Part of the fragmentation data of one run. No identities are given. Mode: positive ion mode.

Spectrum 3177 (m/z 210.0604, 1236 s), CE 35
**> 25 %** 192.8540
**≤ 25 %** 174.9527

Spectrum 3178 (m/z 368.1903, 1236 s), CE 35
**> 25 %** 132.0313
**≤ 25 %** 206.1245; 221.0945; 237.0885; 239.0379; 293.0233; 311.2436; 315.0621; 350.1157; 359.3081

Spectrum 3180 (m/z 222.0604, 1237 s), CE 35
**> 25 %** 112.9639; 168.9683; 203.9944; 204.8598
**≤ 25 %** 105.9890; 129.9638; 143.0170; 151.9480; 176.0820; 184.8273; 199.8899

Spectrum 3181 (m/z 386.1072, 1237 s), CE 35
**> 25 %** 182.1059
**≤ 25 %** 135.9777; 146.9407; 164.9385

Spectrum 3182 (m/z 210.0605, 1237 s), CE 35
**> 25 %** 192.8161
**≤ 25 %** 174.9061

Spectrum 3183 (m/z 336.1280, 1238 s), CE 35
**> 25 %** 132.0179

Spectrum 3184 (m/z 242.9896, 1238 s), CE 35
**> 25 %** 201.9469; 224.0914; 225.0708
**≤ 25 %** 83.9597; 84.9837; 101.0157; 127.9229; 129.9390; 144.0892; 154.9470; 170.9487; 179.9729; 183.1198; 196.1288; 197.0455; 198.0602; 199.1123; 205.8479; 206.7572; 214.0324; 215.1200; 219.9804; 226.0543

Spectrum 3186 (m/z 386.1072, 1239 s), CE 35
**> 25 %** 181.9802
**≤ 25 %** 135.9772; 147.0818; 165.0357

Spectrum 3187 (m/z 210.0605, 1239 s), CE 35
**> 25 %** 192.8667
**≤ 25 %** 174.9785

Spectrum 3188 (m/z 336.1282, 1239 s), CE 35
**> 25 %** 131.9725

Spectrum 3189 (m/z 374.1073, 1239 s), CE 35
**> 25 %** 182.1679
**≤ 25 %** 135.9803; 165.1046; 180.8805; 211.9666; 328.2039; 339.3174; 356.3841; 357.1717; 358.3922; 364.4043

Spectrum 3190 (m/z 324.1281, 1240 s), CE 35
**> 25 %** 268.1371
**≤ 25 %** 132.0232; 212.1353

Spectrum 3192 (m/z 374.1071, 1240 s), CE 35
**> 25 %** 182.0853
**≤ 25 %** 136.0623; 165.0678; 212.0659; 239.9289; 258.2337; 276.2890; 326.2853; 328.1368; 330.2734; 356.1807

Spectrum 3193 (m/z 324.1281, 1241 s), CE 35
**> 25 %** 268.1524
**≤ 25 %** 132.1428; 212.1306

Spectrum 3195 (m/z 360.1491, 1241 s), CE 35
**> 25 %** 197.9534; 270.1074; 324.3918; 325.0166; 342.1047; 342.9615
**≤ 25 %** 127.0169; 144.9002; 147.1788; 163.0419; 182.1363; 185.9889; 190.9926; 212.9819; 215.0338; 223.0403; 231.1279; 253.8765; 258.0923; 259.1653; 264.1811; 268.2623; 289.1808; 292.2382; 294.2620; 307.1697; 315.3676; 345.0404

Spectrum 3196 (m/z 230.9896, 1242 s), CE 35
**> 25 %** 184.0610; 185.0951; 212.1514; 213.1383
**≤ 25 %** 89.1237; 104.8575; 114.0293; 115.9795; 117.0229; 125.9402; 127.0172; 128.1233; 131.9897; 143.1234; 143.9858; 147.0376; 156.9632; 159.0268; 161.8533; 168.1130; 171.0516; 172.0159; 186.1443; 187.0760; 188.8562; 195.1702; 196.0883; 214.1300

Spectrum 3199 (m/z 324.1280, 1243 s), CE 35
**> 25 %** 268.1464
**≤ 25 %** 131.9727; 212.0693

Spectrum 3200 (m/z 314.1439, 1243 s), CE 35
**> 25 %** 134.8907; 296.7060
**≤ 25 %** 116.9476; 211.9363; 217.9384; 225.9938; 226.9319; 278.8524; 286.3163; 304.9915

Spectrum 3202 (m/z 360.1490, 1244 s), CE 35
**> 25 %** 270.2139; 324.2174; 325.0449
**≤ 25 %** 180.0049; 181.0332; 198.2238; 223.0400; 245.0790; 254.0346; 259.2206; 263.9540; 276.9198; 287.1243; 289.0028; 298.2251; 306.7846; 316.2297; 328.1697; 345.0819

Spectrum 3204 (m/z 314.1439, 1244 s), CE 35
**> 25 %** 135.0052; 296.0139; 296.8961
**≤ 25 %** 116.9863; 131.9861; 212.0797; 218.0073; 278.0236; 278.8821

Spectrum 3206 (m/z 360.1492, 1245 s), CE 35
**> 25 %** 270.1949; 324.6715
**≤ 25 %** 129.8462; 132.0603; 134.1221; 171.9138; 180.0200; 185.1077; 196.9585; 198.0732; 199.1261; 202.1287; 222.9554; 226.0407; 271.1123; 277.2355; 281.7498; 287.1808; 288.0213; 288.9641; 296.0725; 297.0437; 297.7906; 307.2374; 315.1612; 341.4128; 343.1819; 345.0799

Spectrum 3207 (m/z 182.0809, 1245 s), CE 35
**> 25 %** 164.9675
**≤ 25 %** 136.0009

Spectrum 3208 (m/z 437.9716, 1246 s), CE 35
**> 25 %** 393.9075
**≤ 25 %** 419.8846

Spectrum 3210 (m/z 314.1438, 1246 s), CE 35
**> 25 %** 134.9075; 296.6911
**≤ 25 %** 116.8972; 132.1077; 212.0899; 218.0099; 277.8113; 278.8412; 295.7724

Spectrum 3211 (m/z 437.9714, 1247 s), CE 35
**> 25 %** 393.9818
**≤ 25 %** 419.9195

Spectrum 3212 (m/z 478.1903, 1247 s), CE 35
**> 25 %** 182.0467
**≤ 25 %** 136.0193; 146.9406; 164.9577; 460.0909

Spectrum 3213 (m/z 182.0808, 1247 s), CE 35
**> 25 %** 164.9616
**≤ 25 %** 135.9804

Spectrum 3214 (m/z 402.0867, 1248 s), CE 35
**> 25 %** 126.9996; 240.1996; 384.0404; 393.3566
**≤ 25 %** 131.9945; 175.1353; 176.0365; 181.1350; 181.9118; 187.1742; 198.0896; 202.9940; 205.0199; 232.0860; 255.8795; 267.1328; 269.0598; 270.1275; 271.1338; 304.3718; 309.3674; 354.2865; 360.1799; 366.1391; 366.9471; 383.1703; 385.1772; 387.1075

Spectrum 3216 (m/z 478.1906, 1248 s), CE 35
**> 25 %** 182.0789
**≤ 25 %** 136.0072; 147.0182; 165.0107; 460.1334

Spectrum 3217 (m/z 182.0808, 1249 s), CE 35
**> 25 %** 164.9483
**≤ 25 %** 135.9743

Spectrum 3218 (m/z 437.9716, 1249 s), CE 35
**> 25 %** 393.9831
**≤ 25 %** 419.3288; 420.0753

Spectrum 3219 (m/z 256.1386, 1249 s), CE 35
**> 25 %** 114.0065; 155.0831
**≤ 25 %** 85.9419; 96.9529; 99.0374; 111.0157; 210.0590; 212.1699; 239.0848

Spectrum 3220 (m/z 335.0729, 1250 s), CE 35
**> 25 %** 316.1301; 317.1828
**≤ 25 %** 130.0365; 137.1633; 151.8783; 153.1025; 170.0683; 172.2250; 172.9721; 195.0782; 207.1235; 247.1357; 260.8123; 276.2385; 289.2468; 293.3131; 298.8023; 312.6729; 314.1860; 326.7414

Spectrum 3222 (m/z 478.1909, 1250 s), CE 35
**> 25 %** 181.9742
**≤ 25 %** 136.0413; 146.9840; 165.0492; 459.9985

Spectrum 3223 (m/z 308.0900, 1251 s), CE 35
**> 25 %** 178.9580
**≤ 25 %** 144.0313; 162.0237; 212.0021; 233.0966; 290.0159

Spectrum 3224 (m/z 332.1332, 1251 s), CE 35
**> 25 %** 314.1443
**≤ 25 %** 108.0012; 152.0016; 169.9896

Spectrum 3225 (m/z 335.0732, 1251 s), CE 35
**> 25 %** 316.1033; 317.1773
**≤ 25 %** 129.9913; 137.0215; 151.9610; 153.0695; 153.9582; 170.1224; 172.0630; 173.0147; 204.1583; 205.8995; 244.9672; 260.0733; 261.0808; 272.8253; 289.1384; 290.3138; 291.1120; 298.9078; 314.3060

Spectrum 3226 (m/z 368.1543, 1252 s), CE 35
**> 25 %** 132.0647; 206.1502
**≤ 25 %** 129.8477; 159.9736; 221.1693; 236.2900; 294.0403; 321.9186; 326.3730; 333.3207; 350.0068

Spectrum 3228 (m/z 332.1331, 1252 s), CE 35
**> 25 %** 314.1516
**≤ 25 %** 107.9756; 152.0887; 170.0493

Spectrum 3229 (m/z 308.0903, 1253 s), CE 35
**> 25 %** 161.9785; 178.9030
**≤ 25 %** 143.9910; 212.0668; 233.0165; 290.1224

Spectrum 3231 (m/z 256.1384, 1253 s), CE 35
**> 25 %** 113.9358; 155.0555
**≤ 25 %** 97.0175; 98.9778; 123.9202; 130.0915; 142.9789; 210.0605; 212.0191; 228.1028; 238.1141; 238.9547

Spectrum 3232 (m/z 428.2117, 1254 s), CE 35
**> 25 %** 131.9826
**≤ 25 %** 135.0065; 268.9030; 296.0921; 297.1081; 322.1725; 368.0875; 384.0059; 410.0487; 411.1884

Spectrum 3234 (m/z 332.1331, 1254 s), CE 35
**> 25 %** 314.1077
**≤ 25 %** 108.0083; 152.0588; 170.0185

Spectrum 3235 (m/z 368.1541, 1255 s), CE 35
**> 25 %** 131.9690
**≤ 25 %** 188.1588; 206.0028; 279.9661; 327.2736; 333.0763; 340.1407; 349.8940

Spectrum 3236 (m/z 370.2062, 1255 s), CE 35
**> 25 %** 132.0711
**≤ 25 %** 245.2906; 249.2056; 253.1450; 324.2917; 324.9601; 326.0904; 327.8924; 335.0043; 352.0435

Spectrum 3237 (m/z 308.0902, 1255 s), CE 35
**> 25 %** 178.9974
**≤ 25 %** 143.9920; 161.9230; 211.9994; 233.1192; 290.1263; 291.2083

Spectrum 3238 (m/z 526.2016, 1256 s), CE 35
**> 25 %** 181.9286; 183.1322; 336.9957; 394.8772; 428.1619; 508.1464
**≤ 25 %** 165.0396; 184.0428; 200.2493; 300.0432; 304.0449; 305.1722; 317.2990; 345.9420; 352.2408; 365.1710; 376.9084; 383.9090; 392.0258; 393.9501; 396.0859; 406.9841; 412.2326; 479.9420; 481.9669; 489.1867; 489.9509; 510.1785

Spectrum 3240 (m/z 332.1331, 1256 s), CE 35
**> 25 %** 315.1127
**≤ 25 %** 152.0008; 153.0793; 170.1040; 171.0136

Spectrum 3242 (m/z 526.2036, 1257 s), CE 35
**> 25 %** 165.0062; 165.9247; 182.0316; 349.9430; 482.2657; 507.9742; 508.8528
**≤ 25 %** 184.1871; 254.9249; 300.2898; 334.2619; 336.1378; 353.2551; 380.0460; 397.1954; 405.2357; 428.2142; 434.2815; 478.4470; 489.8932; 510.1395

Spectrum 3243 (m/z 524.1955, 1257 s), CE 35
**> 25 %** 182.0837
**≤ 25 %** 164.9991; 349.9103

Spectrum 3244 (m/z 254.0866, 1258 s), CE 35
**> 25 %** 218.8723; 235.9929; 236.8832
**≤ 25 %** 163.1848; 179.0740; 194.1420; 197.0582; 205.9888; 208.2087; 210.1360; 213.1654; 226.2147

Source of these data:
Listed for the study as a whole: Petroselinum crispum, blank sample
Mass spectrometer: LTQ-FT (Thermo Fisher Scientific)
Sample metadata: tissue: shoot; organism: Petroselinum crispum; cultivar: Paramount
Dataset: LC-MS analysis of parsley
